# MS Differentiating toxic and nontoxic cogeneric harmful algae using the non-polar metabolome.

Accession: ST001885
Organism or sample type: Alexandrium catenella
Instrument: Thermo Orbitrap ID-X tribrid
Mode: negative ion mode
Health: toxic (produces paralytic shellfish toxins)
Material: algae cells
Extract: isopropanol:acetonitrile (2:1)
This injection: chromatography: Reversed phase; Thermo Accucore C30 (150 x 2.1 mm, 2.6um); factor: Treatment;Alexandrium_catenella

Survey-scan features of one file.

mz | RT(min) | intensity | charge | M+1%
341.913 | 0.68 | 5.7e5 | - | -
339.916 | 0.68 | 5.6e5 | - | -
197.808 | 0.69 | 1.8e7 | - | -
195.811 | 0.69 | 1.4e7 | - | -
199.805 | 0.69 | 8.1e6 | 1 | 2
153.869 | 0.69 | 2.2e6 | - | -
155.866 | 0.69 | 1.6e6 | - | -
207.837 | 0.69 | 9.8e5 | - | -
205.840 | 0.69 | 9.5e5 | - | -
193.816 | 0.69 | 7.9e5 | - | -
255.823 | 0.69 | 7.1e5 | - | -
257.820 | 0.69 | 6.9e5 | - | -
157.863 | 0.69 | 5.5e5 | - | -
160.842 | 0.70 | 5.5e6 | - | -
345.130 | 0.71 | 9.8e5 | - | -
283.130 | 0.72 | 9.7e5 | 1 | 18
216.937 | 0.73 | 1.0e6 | - | -
182.930 | 0.73 | 7.7e5 | 1 | 15
713.474 | 0.74 | 1.2e6 | 1 | 43
226.966 | 0.74 | 5.7e5 | 1 | 13
252.902 | 0.75 | 7.9e6 | 1 | 3
262.931 | 0.75 | 6.0e6 | 1 | 5
242.873 | 0.75 | 3.2e6 | 1 | 2
256.896 | 0.75 | 2.5e6 | 1 | 3
376.910 | 0.75 | 2.0e6 | 1 | 34
263.931 | 0.75 | 1.6e6 | 1 | 14
366.881 | 0.75 | 1.3e6 | 1 | 34
279.921 | 0.75 | 9.7e5 | 1 | 25
245.871 | 0.75 | 8.2e5 | 1 | 7
266.925 | 0.75 | 6.9e5 | - | -
482.860 | 0.75 | 5.2e5 | 1 | 44
330.917 | 0.75 | 5.1e5 | 1 | 24
480.863 | 0.75 | 4.5e5 | 1 | 48
244.870 | 0.76 | 3.8e6 | 1 | 2
253.903 | 0.76 | 2.1e6 | 1 | 7
155.911 | 0.76 | 1.3e6 | 1 | 12
216.937 | 0.76 | 1.1e6 | 1 | 19
234.841 | 0.76 | 9.5e5 | 1 | 25
243.874 | 0.76 | 7.6e5 | - | -
232.844 | 0.76 | 6.6e5 | - | -
370.876 | 0.76 | 5.0e5 | 1 | 26
162.839 | 0.77 | 6.5e6 | 1 | 2
490.892 | 0.77 | 5.2e5 | 1 | 41
444.898 | 0.77 | 5.1e5 | - | -
226.966 | 0.78 | 5.1e5 | 1 | 15
216.981 | 0.79 | 8.0e5 | - | -
273.960 | 0.80 | 1.4e6 | 1 | 16
386.939 | 0.80 | 1.4e6 | 1 | 36
158.978 | 0.81 | 7.1e6 | 1 | 3
272.960 | 0.81 | 5.3e6 | 1 | 5
159.979 | 0.81 | 9.8e5 | - | -
296.078 | 0.81 | 8.1e5 | 1 | 10
487.306 | 0.82 | 8.9e5 | 1 | 32
297.134 | 0.83 | 5.0e5 | - | -
723.503 | 0.84 | 1.1e6 | 1 | 40
197.808 | 0.86 | 1.3e7 | 1 | 2
195.811 | 0.86 | 1.0e7 | 1 | 2
201.802 | 0.86 | 1.4e6 | - | -
193.816 | 0.86 | 6.7e5 | - | -
153.868 | 0.87 | 1.0e6 | - | -
389.137 | 0.87 | 9.2e5 | 1 | 17
155.865 | 0.87 | 8.0e5 | - | -
205.840 | 0.87 | 6.8e5 | - | -
207.837 | 0.87 | 6.7e5 | - | -
405.132 | 0.87 | 6.1e5 | 1 | 19
158.975 | 0.88 | 1.2e6 | - | -
325.129 | 0.88 | 1.1e6 | 1 | 24
165.837 | 0.90 | 6.0e5 | - | -
163.840 | 0.90 | 5.7e5 | - | -
423.179 | 0.90 | 5.6e5 | 1 | 18
350.126 | 0.91 | 7.3e5 | 1 | 18
1113.708 | 0.91 | 5.0e5 | 1 | 62
174.956 | 0.92 | 5.1e5 | - | -
449.150 | 0.93 | 7.7e5 | 1 | 21
158.975 | 0.98 | 2.0e6 | - | -
1596.040 | 0.99 | 5.4e5 | 1 | 102
1113.708 | 1.03 | 1.0e6 | 1 | 66
462.964 | 1.03 | 4.6e5 | 1 | 10
534.229 | 1.07 | 1.0e6 | 1 | 20
985.517 | 1.09 | 9.2e5 | 1 | 57
293.176 | 1.12 | 5.6e5 | 1 | 5
431.184 | 1.19 | 1.9e6 | 1 | 22
499.172 | 1.20 | 7.4e5 | 1 | 21
717.334 | 1.23 | 8.1e6 | 1 | 37
552.319 | 1.26 | 5.3e5 | 1 | 32
265.148 | 1.30 | 2.7e6 | 1 | 14
562.956 | 1.30 | 7.3e5 | 1 | 17
208.098 | 1.31 | 4.9e5 | 1 | 13
719.349 | 1.32 | 1.1e7 | 1 | 37
297.153 | 1.32 | 3.7e6 | 1 | 17
547.251 | 1.37 | 5.2e5 | - | -
623.268 | 1.38 | 1.9e6 | - | -
546.257 | 1.38 | 4.8e5 | 1 | 15
536.345 | 1.41 | 5.3e5 | 1 | 33
545.254 | 1.41 | 1.6e6 | - | -
669.258 | 1.42 | 1.9e6 | 1 | 38
624.271 | 1.42 | 6.4e5 | 1 | 23
509.277 | 1.42 | 5.0e5 | 1 | 34
555.280 | 1.43 | 2.7e7 | 1 | 32
821.452 | 1.45 | 7.5e5 | 1 | 57
275.169 | 1.45 | 5.4e5 | 1 | 18
1097.713 | 1.46 | 7.4e5 | 1 | 68
612.953 | 1.49 | 4.9e5 | 1 | 15
745.365 | 1.50 | 2.4e6 | 1 | 37
309.174 | 1.51 | 9.2e5 | 1 | 15
311.169 | 1.53 | 1.2e7 | 1 | 18
420.229 | 1.53 | 5.6e5 | 1 | 17
289.181 | 1.53 | 6.6e5 | 1 | 21
557.296 | 1.54 | 4.3e6 | 1 | 29
772.504 | 1.54 | 5.0e5 | 1 | 49
625.284 | 1.55 | 6.8e5 | 1 | 29
506.334 | 1.57 | 2.9e7 | 1 | 29
967.669 | 1.57 | 9.6e5 | 1 | 53
446.313 | 1.57 | 8.5e5 | 1 | 24
627.284 | 1.57 | 8.3e5 | 1 | 34
574.320 | 1.57 | 4.4e5 | 1 | 33
353.200 | 1.63 | 4.8e5 | 1 | 17
1097.713 | 1.65 | 7.6e5 | 1 | 59
421.227 | 1.66 | 1.6e6 | 1 | 21
662.950 | 1.68 | 2.3e6 | 1 | 12
606.364 | 1.72 | 2.6e7 | 1 | 37
448.261 | 1.72 | 8.6e6 | 1 | 29
583.312 | 1.72 | 4.1e6 | 1 | 34
365.248 | 1.72 | 1.4e6 | 1 | 29
562.253 | 1.72 | 1.3e6 | 1 | 26
293.180 | 1.72 | 1.2e6 | 1 | 15
886.551 | 1.72 | 5.4e5 | 1 | 50
1167.732 | 1.72 | 4.7e5 | 1 | 77
651.300 | 1.73 | 5.8e5 | 1 | 36
325.184 | 1.74 | 1.2e7 | 1 | 19
509.298 | 1.80 | 4.6e5 | 1 | 24
685.179 | 1.86 | 1.4e6 | 1 | 46
555.284 | 1.86 | 1.1e6 | 1 | 24
712.947 | 1.86 | 6.7e5 | - | -
353.212 | 1.87 | 8.5e5 | 1 | 28
158.975 | 1.90 | 1.4e6 | - | -
303.200 | 1.90 | 6.5e5 | 1 | 19
427.286 | 1.91 | 5.4e5 | 1 | 29
339.199 | 1.93 | 1.8e7 | 1 | 19
337.205 | 1.93 | 1.4e6 | 1 | 18
307.195 | 1.93 | 9.0e5 | 1 | 15
711.399 | 1.93 | 6.7e5 | 1 | 34
669.184 | 1.95 | 6.7e6 | 1 | 48
341.212 | 1.95 | 1.3e6 | 1 | 27
367.228 | 1.98 | 2.4e6 | 1 | 25
381.243 | 1.98 | 1.3e6 | 1 | 27
821.436 | 2.00 | 6.1e5 | - | -
534.366 | 2.01 | 6.3e7 | 1 | 31
1023.732 | 2.01 | 2.6e6 | 1 | 60
369.243 | 2.01 | 1.6e6 | 1 | 24
602.352 | 2.01 | 6.6e5 | 1 | 31
509.290 | 2.01 | 5.7e5 | 1 | 25
524.337 | 2.01 | 5.4e5 | 1 | 32
474.344 | 2.02 | 1.6e6 | 1 | 29
762.944 | 2.02 | 1.6e6 | 1 | 15
1164.721 | 2.02 | 7.5e5 | 1 | 76
381.231 | 2.02 | 5.2e5 | 1 | 18
594.385 | 2.04 | 9.2e5 | 1 | 34
505.303 | 2.05 | 4.4e5 | - | -
789.331 | 2.07 | 1.1e6 | 1 | 45
425.258 | 2.07 | 4.7e5 | 1 | 18
675.354 | 2.08 | 6.1e6 | 1 | 41
655.205 | 2.08 | 9.1e5 | 1 | 39
473.283 | 2.09 | 5.5e6 | 1 | 32
639.173 | 2.10 | 5.8e6 | 1 | 40
685.179 | 2.10 | 2.6e6 | 1 | 42
321.210 | 2.10 | 1.1e6 | 1 | 12
351.221 | 2.10 | 8.6e5 | 1 | 23
611.469 | 2.11 | 5.5e5 | 1 | 42
497.328 | 2.11 | 5.2e5 | 1 | 38
761.425 | 2.13 | 5.6e5 | 1 | 40
685.215 | 2.13 | 5.0e5 | 1 | 39
812.941 | 2.14 | 1.2e6 | 1 | 20
847.488 | 2.14 | 1.1e6 | 1 | 48
1005.507 | 2.14 | 9.6e5 | 1 | 52
684.433 | 2.14 | 9.2e5 | 1 | 38
662.346 | 2.14 | 4.6e5 | 1 | 40
397.275 | 2.15 | 2.0e7 | 1 | 29
835.452 | 2.17 | 8.2e6 | 1 | 48
681.296 | 2.17 | 7.8e5 | 1 | 43
795.274 | 2.18 | 6.9e5 | 1 | 40
537.329 | 2.18 | 6.6e5 | 1 | 26
1007.523 | 2.19 | 1.9e6 | 1 | 54
989.512 | 2.19 | 1.4e6 | 1 | 59
701.427 | 2.19 | 6.5e5 | 1 | 46
560.380 | 2.20 | 6.0e6 | 1 | 33
991.528 | 2.20 | 1.4e6 | 1 | 59
653.189 | 2.20 | 9.2e5 | 1 | 41
655.421 | 2.20 | 4.6e5 | 1 | 44
667.168 | 2.21 | 1.3e6 | 1 | 42
849.468 | 2.21 | 4.6e5 | 1 | 57
686.427 | 2.22 | 2.6e6 | 1 | 49
661.417 | 2.22 | 5.5e5 | 1 | 39
848.553 | 2.22 | 5.3e5 | 1 | 58
339.232 | 2.23 | 2.6e6 | 1 | 24
563.343 | 2.23 | 5.1e5 | - | -
862.938 | 2.24 | 2.8e6 | 1 | 18
816.512 | 2.24 | 1.4e6 | 1 | 42
828.463 | 2.25 | 1.4e6 | 1 | 30
912.935 | 2.25 | 1.3e6 | 1 | 19
711.231 | 2.25 | 9.9e5 | 1 | 51
861.468 | 2.25 | 6.0e5 | 1 | 57
843.454 | 2.26 | 4.4e6 | 1 | 49
825.443 | 2.26 | 1.8e6 | 1 | 54
703.145 | 2.26 | 8.9e5 | 1 | 41
914.564 | 2.26 | 8.9e5 | 1 | 54
882.574 | 2.26 | 4.8e5 | 1 | 49
758.422 | 2.27 | 2.6e6 | 2 | 78
827.459 | 2.27 | 2.6e6 | - | -
763.440 | 2.28 | 6.7e5 | 1 | 51
784.522 | 2.28 | 4.9e5 | 1 | 39
845.470 | 2.29 | 9.4e5 | 1 | 56
736.432 | 2.29 | 4.9e5 | 2 | 73
1035.554 | 2.30 | 2.1e6 | 1 | 59
1017.544 | 2.30 | 1.1e6 | 1 | 58
829.475 | 2.30 | 5.6e5 | 1 | 60
562.396 | 2.31 | 3.2e6 | 1 | 32
1019.559 | 2.31 | 1.5e6 | 1 | 60
327.233 | 2.31 | 1.1e6 | 1 | 28
1722.003 | 2.31 | 6.1e5 | 1 | 85
447.297 | 2.31 | 5.6e5 | 1 | 31
875.520 | 2.31 | 4.6e5 | 1 | 53
718.444 | 2.32 | 1.5e7 | 2 | 82
1454.923 | 2.32 | 1.5e6 | 1 | 76
425.306 | 2.32 | 5.8e5 | 1 | 31
365.248 | 2.32 | 4.5e5 | - | -
863.483 | 2.33 | 4.1e6 | 1 | 52
1437.896 | 2.33 | 3.3e6 | 1 | 82
962.932 | 2.33 | 9.2e5 | - | -
1459.878 | 2.33 | 6.2e5 | 1 | 79
197.808 | 2.33 | 6.1e5 | - | -
195.811 | 2.33 | 5.7e5 | - | -
170.833 | 2.34 | 7.6e5 | - | -
168.836 | 2.34 | 5.5e5 | - | -
1037.567 | 2.37 | 4.5e6 | 1 | 70
940.579 | 2.37 | 9.6e5 | 1 | 60
923.589 | 2.38 | 2.7e7 | 1 | 59
913.561 | 2.38 | 7.0e6 | 1 | 52
853.475 | 2.38 | 4.9e5 | 1 | 66
367.264 | 2.38 | 6.3e7 | 1 | 27
729.366 | 2.38 | 6.2e6 | 1 | 43
871.485 | 2.38 | 1.3e6 | 1 | 53
159.975 | 2.38 | 6.9e5 | - | -
687.393 | 2.38 | 6.1e5 | 1 | 47
349.241 | 2.38 | 5.3e5 | - | -
429.267 | 2.38 | 4.4e5 | - | -
942.595 | 2.39 | 2.4e6 | 1 | 65
842.491 | 2.39 | 7.1e5 | 1 | 64
677.367 | 2.39 | 6.8e5 | 1 | 38
667.533 | 2.40 | 7.6e7 | 1 | 38
666.536 | 2.40 | 1.8e7 | - | -
953.509 | 2.40 | 2.6e6 | 1 | 62
313.239 | 2.40 | 1.9e6 | 1 | 19
724.459 | 2.40 | 1.3e6 | 1 | 51
876.585 | 2.40 | 1.2e6 | 1 | 50
457.318 | 2.40 | 1.1e6 | 1 | 28
969.504 | 2.40 | 8.9e5 | 1 | 69
429.195 | 2.41 | 5.0e6 | 1 | 17
693.389 | 2.41 | 1.7e6 | 1 | 31
375.275 | 2.41 | 1.5e6 | 1 | 22
365.246 | 2.41 | 1.5e6 | 1 | 21
809.506 | 2.41 | 1.1e6 | 1 | 51
430.195 | 2.41 | 4.7e5 | 1 | 32
907.595 | 2.42 | 7.1e6 | 1 | 54
158.975 | 2.42 | 5.6e6 | - | -
1724.019 | 2.42 | 3.1e6 | 1 | 85
844.543 | 2.42 | 2.4e6 | 1 | 52
897.566 | 2.42 | 1.9e6 | 1 | 52
918.526 | 2.42 | 1.3e6 | 1 | 47
855.490 | 2.42 | 1.1e6 | 1 | 50
873.501 | 2.42 | 8.8e5 | 1 | 58
891.515 | 2.42 | 6.0e5 | 1 | 51
1012.929 | 2.43 | 1.2e6 | 1 | 22
817.488 | 2.43 | 1.2e6 | 1 | 45
714.462 | 2.43 | 6.9e5 | 1 | 45
857.506 | 2.43 | 6.4e5 | 1 | 74
681.401 | 2.43 | 5.5e5 | 1 | 42
913.561 | 2.44 | 5.8e6 | 1 | 60
949.538 | 2.44 | 5.3e6 | 1 | 60
959.566 | 2.44 | 4.8e6 | 1 | 56
744.423 | 2.44 | 1.5e6 | 1 | 44
1017.544 | 2.44 | 6.4e5 | 1 | 72
844.458 | 2.44 | 4.4e5 | - | -
734.394 | 2.45 | 9.5e5 | 1 | 37
976.557 | 2.45 | 5.9e5 | 1 | 68
1073.544 | 2.46 | 3.2e6 | 1 | 63
962.932 | 2.46 | 1.1e6 | 1 | 26
1027.554 | 2.48 | 5.4e5 | 1 | 64
948.585 | 2.49 | 6.9e5 | 1 | 66
848.553 | 2.50 | 9.9e5 | 1 | 55
1062.926 | 2.50 | 7.4e5 | 1 | 25
932.590 | 2.50 | 7.0e5 | 1 | 56
830.543 | 2.50 | 5.3e5 | 1 | 54
765.435 | 2.51 | 1.7e6 | 1 | 41
832.558 | 2.51 | 1.2e6 | 1 | 51
403.264 | 2.51 | 5.5e5 | 1 | 28
912.562 | 2.51 | 5.1e5 | - | -
781.420 | 2.51 | 4.9e5 | 1 | 32
808.501 | 2.54 | 2.2e6 | 1 | 50
783.436 | 2.58 | 2.0e6 | 1 | 40
606.440 | 2.58 | 1.8e6 | 1 | 43
695.404 | 2.58 | 1.3e6 | 1 | 31
973.515 | 2.59 | 1.3e8 | 1 | 55
976.526 | 2.59 | 5.8e6 | 1 | 20
1041.505 | 2.59 | 2.8e6 | 1 | 51
1902.036 | 2.59 | 1.7e6 | 1 | 117
963.489 | 2.59 | 1.5e6 | 1 | 57
1087.495 | 2.59 | 1.2e6 | 1 | 67
927.512 | 2.59 | 6.9e5 | 1 | 42
1856.031 | 2.59 | 5.1e5 | 1 | 111
811.521 | 2.60 | 1.1e6 | 1 | 46
977.599 | 2.60 | 7.9e5 | 1 | 70
655.421 | 2.60 | 5.9e5 | 1 | 35
733.420 | 2.60 | 5.3e5 | 1 | 33
562.414 | 2.60 | 5.1e5 | 1 | 36
897.505 | 2.60 | 4.8e5 | 1 | 53
757.397 | 2.61 | 4.7e5 | 1 | 38
385.343 | 2.62 | 2.0e6 | 1 | 23
870.523 | 2.62 | 1.2e6 | 1 | 52
1112.923 | 2.62 | 5.2e5 | 1 | 21
355.158 | 2.63 | 6.0e5 | 1 | 14
963.534 | 2.63 | 4.4e5 | 1 | 52
1043.520 | 2.64 | 1.2e6 | 1 | 70
698.467 | 2.64 | 1.1e6 | 1 | 41
1089.511 | 2.65 | 8.0e5 | 1 | 61
929.528 | 2.65 | 6.1e5 | 1 | 43
975.531 | 2.66 | 1.5e8 | 1 | 56
1906.068 | 2.66 | 2.7e6 | 1 | 102
965.505 | 2.66 | 1.2e6 | 1 | 64
1860.061 | 2.66 | 7.7e5 | 1 | 133
1689.972 | 2.67 | 1.3e6 | 1 | 87
759.436 | 2.68 | 5.7e7 | 1 | 42
883.468 | 2.69 | 2.4e6 | 1 | 54
409.311 | 2.70 | 5.0e5 | 1 | 31
588.430 | 2.72 | 9.1e6 | 1 | 33
158.975 | 2.73 | 3.8e6 | 1 | 4
159.975 | 2.73 | 6.0e5 | - | -
381.174 | 2.73 | 5.9e5 | 1 | 15
620.456 | 2.73 | 5.6e5 | 1 | 32
723.595 | 2.73 | 1.6e7 | 1 | 45
722.599 | 2.73 | 4.0e6 | - | -
457.227 | 2.73 | 1.9e6 | 1 | 9
393.278 | 2.73 | 1.6e6 | 1 | 22
341.269 | 2.73 | 1.0e6 | 1 | 22
433.333 | 2.73 | 6.3e5 | 1 | 26
729.433 | 2.73 | 4.8e5 | 1 | 38
576.430 | 2.74 | 3.8e7 | 1 | 35
403.307 | 2.74 | 1.7e6 | 1 | 26
885.483 | 2.74 | 1.5e6 | 1 | 46
699.423 | 2.74 | 1.2e6 | 1 | 35
799.465 | 2.74 | 7.7e5 | 1 | 56
1131.753 | 2.74 | 7.0e5 | 1 | 64
876.585 | 2.74 | 4.8e5 | 1 | 52
801.436 | 2.75 | 4.6e6 | 1 | 55
407.296 | 2.75 | 1.5e6 | 1 | 27
1342.896 | 2.75 | 7.4e5 | 1 | 88
828.454 | 2.76 | 1.1e6 | 1 | 49
811.464 | 2.77 | 3.3e8 | 1 | 51
1577.930 | 2.77 | 8.7e6 | 1 | 106
765.459 | 2.77 | 1.0e6 | 1 | 47
1768.015 | 2.78 | 9.2e5 | 1 | 123
1004.558 | 2.78 | 8.0e5 | - | -
1001.548 | 2.79 | 1.6e7 | 1 | 61
1501.903 | 2.79 | 1.1e6 | 1 | 94
735.436 | 2.80 | 1.7e7 | 1 | 41
925.442 | 2.80 | 3.2e6 | 1 | 63
879.452 | 2.81 | 4.2e6 | 1 | 51
835.467 | 2.81 | 6.8e5 | 1 | 69
896.611 | 2.81 | 5.4e5 | 1 | 52
682.526 | 2.81 | 5.1e5 | 1 | 42
860.590 | 2.82 | 5.8e5 | 1 | 70
657.412 | 2.82 | 4.7e5 | 1 | 37
961.605 | 2.83 | 1.0e6 | 1 | 62
602.445 | 2.83 | 6.3e5 | 1 | 24
977.549 | 2.83 | 4.6e5 | 1 | 58
862.548 | 2.84 | 2.9e6 | 1 | 54
1356.913 | 2.84 | 1.6e6 | 1 | 98
1771.034 | 2.84 | 5.6e5 | - | -
803.451 | 2.85 | 5.3e5 | - | -
590.446 | 2.86 | 2.3e8 | 1 | 37
1003.564 | 2.86 | 1.5e8 | 1 | 56
813.480 | 2.86 | 7.4e7 | 1 | 53
993.536 | 2.86 | 7.3e5 | 1 | 67
1916.122 | 2.86 | 6.3e5 | 1 | 107
173.435 | 2.86 | 4.4e5 | - | -
1358.929 | 2.87 | 1.1e7 | 1 | 84
1549.013 | 2.87 | 5.5e6 | 1 | 103
1962.131 | 2.87 | 2.1e6 | 1 | 137
1772.047 | 2.87 | 1.6e6 | 1 | 119
1181.901 | 2.87 | 1.6e6 | 1 | 68
928.461 | 2.87 | 8.1e5 | 1 | 35
957.559 | 2.87 | 6.0e5 | 1 | 57
762.516 | 2.87 | 5.8e5 | 1 | 41
927.458 | 2.90 | 1.4e6 | - | -
881.467 | 2.90 | 1.1e6 | 1 | 50
681.412 | 2.90 | 5.7e5 | 1 | 29
703.456 | 2.90 | 5.2e5 | 1 | 51
1071.552 | 2.91 | 9.1e5 | 1 | 72
1027.564 | 2.92 | 8.0e5 | 1 | 59
761.451 | 2.93 | 1.4e7 | 1 | 42
